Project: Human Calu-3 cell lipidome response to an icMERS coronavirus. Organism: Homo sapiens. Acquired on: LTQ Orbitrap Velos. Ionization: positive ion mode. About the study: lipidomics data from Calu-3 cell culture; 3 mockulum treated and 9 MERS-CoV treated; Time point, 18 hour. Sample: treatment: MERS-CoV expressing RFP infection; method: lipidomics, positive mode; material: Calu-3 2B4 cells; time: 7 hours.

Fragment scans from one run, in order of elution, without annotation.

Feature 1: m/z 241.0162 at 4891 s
dominant (>50%):
181.0032	181.9243	223.1642
minor (4-15%):
183.0305	184.2240	195.1295	197.0808	199.0904	205.1383	224.1335
trace (<4%):
109.1259	111.0682	112.9127	141.0918	149.0645	169.2021	171.1001	180.2091	198.0487	213.1333

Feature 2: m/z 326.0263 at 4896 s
dominant (>50%):
265.9991
major (15-50%):
267.0489	308.1879	309.2276
minor (4-15%):
183.1946	243.7333	245.0943	268.0392	284.0848	307.2228
trace (<4%):
87.9914	137.0751	179.0849	222.0590	242.0672	251.0631	269.0719	281.1258	282.2294	284.9993	289.6900	291.1428	317.3542

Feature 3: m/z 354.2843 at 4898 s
dominant (>50%):
103.0173	175.0451
major (15-50%):
336.3344	337.2213
minor (4-15%):
267.2396	294.1926	295.1551	296.0767	297.1591	318.2293	319.3517
trace (<4%):
109.1417	125.9319	138.0387	183.0894	194.1520	210.1431	223.1459	254.0990	269.0075	273.2316	280.2724	281.0672	283.0037	285.0259	287.0431	308.2745	312.2474

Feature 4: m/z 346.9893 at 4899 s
dominant (>50%):
329.3457
major (15-50%):
151.0854	249.1212	287.0008	289.1035	291.1529	305.1181	319.3734
minor (4-15%):
123.0935	179.2071	193.2010	203.1811	205.2023	220.0490	248.2691	258.2534	259.1087	262.2875	265.0149	269.3194	285.3441	288.2313	301.1180	304.1093	306.2850	311.3141	330.3188	345.4135

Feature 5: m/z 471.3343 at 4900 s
dominant (>50%):
453.2496
major (15-50%):
270.2961	389.1288	411.2738	413.2467	435.3688	454.2338	463.0141
minor (4-15%):
172.0140	209.2417	212.1102	271.3064	283.1223	313.2370	329.2565	330.2313	331.2439	339.1250	341.2460	383.2812	385.0653	387.2482	412.2372	414.1411	428.7168	436.4504	442.4171	455.1105

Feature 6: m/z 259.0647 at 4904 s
dominant (>50%):
217.0795	241.1444
major (15-50%):
156.8785	199.1149	213.1224	215.1175	242.0786
minor (4-15%):
153.0877	161.1546	169.1969	171.0891	175.1368	185.1210	186.1988	187.0601	203.2513	216.0042	231.2462
trace (<4%):
147.1394	158.0042

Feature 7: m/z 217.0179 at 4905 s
dominant (>50%):
155.0564	157.0860	173.0675	199.0529
minor (4-15%):
99.0937	109.0247	111.0520	114.9573	121.0173	129.0007	129.9926	140.0752	152.9175	157.8658	175.1031	182.0277	189.1921	200.1368
trace (<4%):
87.1030	181.0423

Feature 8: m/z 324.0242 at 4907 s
dominant (>50%):
264.0541	265.0207	306.1786
major (15-50%):
266.0832	307.2762
minor (4-15%):
86.0875	123.1608	123.9126	165.0571	177.9449	179.1526	181.1095	187.0837	226.2228	235.1932	239.1647	240.2950	250.1988	251.1586	267.1257	278.6934	281.1097	282.2693	283.0898	288.2309
trace (<4%):
153.0181	180.1894	221.1628

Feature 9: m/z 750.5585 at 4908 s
dominant (>50%):
364.3745	387.3826	390.3925	690.4891	732.7491
major (15-50%):
361.2478	609.6430	626.5113	665.5100	691.2080	692.8086	707.5796	733.7985
minor (4-15%):
324.2610	359.3621	365.4412	388.2625	392.4351	413.2542	539.3076	578.3967	627.5151	653.7538	687.8563	688.9521	708.6566	712.8965	721.9137

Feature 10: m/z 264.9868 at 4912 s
dominant (>50%):
222.9769	223.9781	264.9870
major (15-50%):
224.9789
minor (4-15%):
221.9927	247.2419
trace (<4%):
247.9724

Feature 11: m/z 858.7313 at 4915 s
dominant (>50%):
183.9815
minor (4-15%):
504.4291	558.8002	561.7133	573.6536	602.5499	634.3837	715.7419	773.6713	782.8503	798.7764	800.1689	840.9406	841.7543
trace (<4%):
500.4521	518.5918	559.5589	594.6754	712.5448	756.9754	776.3875	779.0391	797.9341	806.7102	822.5355	829.1215	842.6460	850.4605

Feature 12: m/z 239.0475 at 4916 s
dominant (>50%):
138.0003	179.0268	197.0407
major (15-50%):
116.9679	162.0004	180.9948	196.0394
minor (4-15%):
117.9710	156.0107	180.0107	182.1537	195.0354	222.1857
trace (<4%):
120.9736	133.0853	138.9849	139.1117	163.9669	181.0836	196.1694	221.1515	221.2020

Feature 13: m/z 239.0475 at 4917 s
dominant (>50%):
179.0004
major (15-50%):
197.0182	221.1570
minor (4-15%):
133.0388	179.9119	181.0974	182.2157	193.1355	195.0596	196.0651	222.1444
trace (<4%):
89.0507	111.0010	139.1170	178.0910	204.1102

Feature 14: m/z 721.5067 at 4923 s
dominant (>50%):
661.4994	703.5665
major (15-50%):
184.0225	433.3121	463.3865	575.6118	631.3989	636.3990	647.7614	658.8669	663.6379	678.8466	685.5411	704.5931	705.6606
minor (4-15%):
185.0865	337.7654	491.5383	493.3668	562.4067	591.6058	630.1750	637.2609	662.5670	665.5352	677.7341	688.4618	712.4473

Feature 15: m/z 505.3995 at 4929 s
dominant (>50%):
487.4908
major (15-50%):
445.2237	447.2715	488.4716	496.9835
minor (4-15%):
239.0344	251.9739	281.2709	318.1302	323.3083	335.2645	347.4126	348.2388	351.3198	389.3737	393.4798	417.3119	420.0254	422.9693	427.3008	439.4492	443.4893	446.2464	448.3926	449.2671	463.2430	469.5171	489.3290

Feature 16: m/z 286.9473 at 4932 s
dominant (>50%):
104.9920
major (15-50%):
177.0674
trace (<4%):
103.0635	140.8913	204.8370	204.9559	205.9630	207.9646

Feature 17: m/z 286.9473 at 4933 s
dominant (>50%):
104.9324
major (15-50%):
204.9623	269.2666
minor (4-15%):
129.0467	141.1442	177.0654	202.1617	213.1644	227.1826	228.2322	228.9918	244.2145	245.1122	251.2139	268.3045	270.1787
trace (<4%):
98.0912	126.0456	149.1109	153.0079	163.0668	171.2141	185.1525	203.9880	230.1010	231.2173	241.1785	246.2401

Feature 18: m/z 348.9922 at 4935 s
dominant (>50%):
288.9813
major (15-50%):
97.0996	102.9633	104.9935	243.0583

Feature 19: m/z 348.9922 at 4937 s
dominant (>50%):
331.2787
major (15-50%):
289.1559	332.3350
minor (4-15%):
122.9691	138.9626	175.0020	177.1535	181.0305	195.0505	221.1820	247.2694	266.9774	268.1886	287.0710	291.1597	293.1933	303.2845	305.1559	307.3021	321.3037
trace (<4%):
151.1287	185.0484	187.1832	191.0552	196.8273	209.0970	210.1426	333.3199

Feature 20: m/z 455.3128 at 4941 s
dominant (>50%):
395.3139	437.4118
major (15-50%):
315.1963	325.3022	371.1171	373.1167	381.2638	396.2478	397.3238	438.4233	447.0396
minor (4-15%):
209.0611	211.1547	213.0971	223.1400	267.2084	309.3686	323.2109	329.2198	355.9547	359.1716	367.1604	372.1314	398.3629	409.3430	413.3200	414.4728	419.3282

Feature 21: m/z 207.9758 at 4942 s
dominant (>50%):
207.9760
trace (<4%):
95.0262	101.0953	104.0837	112.9206	113.0664	148.1119	160.8690	165.9740	166.0872	166.9430	190.1216

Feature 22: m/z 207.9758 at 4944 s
dominant (>50%):
116.0772	166.1489	184.9703	190.2335	191.1891
major (15-50%):
132.0329	138.1536	145.0463	150.1931	152.1973	162.1582	164.0728	165.1394	172.8469
minor (4-15%):
83.0555	112.9991	122.9648	124.9862	126.0671

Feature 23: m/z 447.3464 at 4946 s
dominant (>50%):
141.0409	289.0960
major (15-50%):
85.0356	99.0399	307.1730
minor (4-15%):
148.9373	429.3394
trace (<4%):
287.9597	431.2150

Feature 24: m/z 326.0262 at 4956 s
dominant (>50%):
265.9966	266.9974
major (15-50%):
308.1954	309.2214
minor (4-15%):
265.0866	268.0346	282.1458	290.2471
trace (<4%):
135.0199	137.1117	151.1148	181.9845	193.1603	220.2742	224.1544	234.1229	235.2209	244.2717	249.0027	251.2639	279.7734	281.3038	284.2102	285.1195	291.3386	296.3270

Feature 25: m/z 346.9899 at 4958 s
dominant (>50%):
329.2289
major (15-50%):
132.9843	287.1820	288.2758	289.0666	301.3475	304.1354	305.0928
minor (4-15%):
123.1245	125.0671	151.1752	163.1773	209.2160	215.1678	236.0593	245.1925	251.1250	255.2598	257.1839	259.2206	263.2586	265.1469	285.1835	300.0779	303.2739	306.9223	311.1720	315.2167

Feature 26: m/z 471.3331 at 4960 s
dominant (>50%):
271.3238	411.2299	412.3769	413.2684	454.5258
major (15-50%):
227.0290	270.3370	289.0941	295.2200	323.2027	329.2462	331.2183	339.1428	341.1911	349.3582	350.9485	383.3566	386.1975	387.0986	390.0110	397.2035	399.1950	414.0092	427.4323	429.3458	435.2197	455.9601	463.2246

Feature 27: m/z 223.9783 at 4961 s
dominant (>50%):
164.0039	206.1243
major (15-50%):
110.1333	116.0471	123.9762	148.0163	167.0499	180.1091	182.0673	182.9646	196.1141	207.0934	208.0732
minor (4-15%):
107.9320	112.0900	122.0725	133.0947	136.9847	141.0409	141.9716	149.1002	150.1851	153.1549	161.1736	166.0841	179.0414	181.0881	205.1411

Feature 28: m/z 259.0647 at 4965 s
dominant (>50%):
217.1198	241.1783
major (15-50%):
156.9655	199.1531	213.2282	216.2391	242.2282
minor (4-15%):
108.9481	111.0775	113.0351	123.0171	149.1836	160.1080	172.1135	173.0099	177.0931	185.1236	191.0717	198.1956	203.0442	211.1122	218.1136	229.9897	231.1804	243.0305
trace (<4%):
129.0676	200.1081	229.2027

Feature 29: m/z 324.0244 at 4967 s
dominant (>50%):
264.0837	264.9924	306.2503
major (15-50%):
266.0737	305.3329	307.1541
minor (4-15%):
123.0139	165.1775	170.1181	179.0818	180.1838	181.1725	184.7912	191.0151	209.2541	222.1803	236.2672	239.1368	248.9199	251.2961	252.1758	261.0992	263.2047	268.2497	278.2639	279.2882	282.1709	296.3531

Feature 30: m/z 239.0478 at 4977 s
dominant (>50%):
179.0046
major (15-50%):
197.0388	221.1909
minor (4-15%):
133.0055	165.1210	180.0491	181.1978	182.1507	195.0602	196.1103	203.1569	222.1454
trace (<4%):
124.0229	164.1560	178.1665	193.0677	194.0399
